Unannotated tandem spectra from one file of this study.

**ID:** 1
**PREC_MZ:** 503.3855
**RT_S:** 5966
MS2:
503.3855		100

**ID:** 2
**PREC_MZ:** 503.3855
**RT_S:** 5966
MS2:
105.0700		79
107.0859		53
111.0801		62
117.0702		65
118.0729		41
119.0853		52
121.1011		82
129.0696		96
131.0855		84
143.0854		42
145.1011		57
149.0946		46
159.1171		100
161.0590		45
169.1014		50
171.0804		41
171.1167		53
179.0013		46
187.1122		65
188.1432		53
199.1119		54
223.1471		52
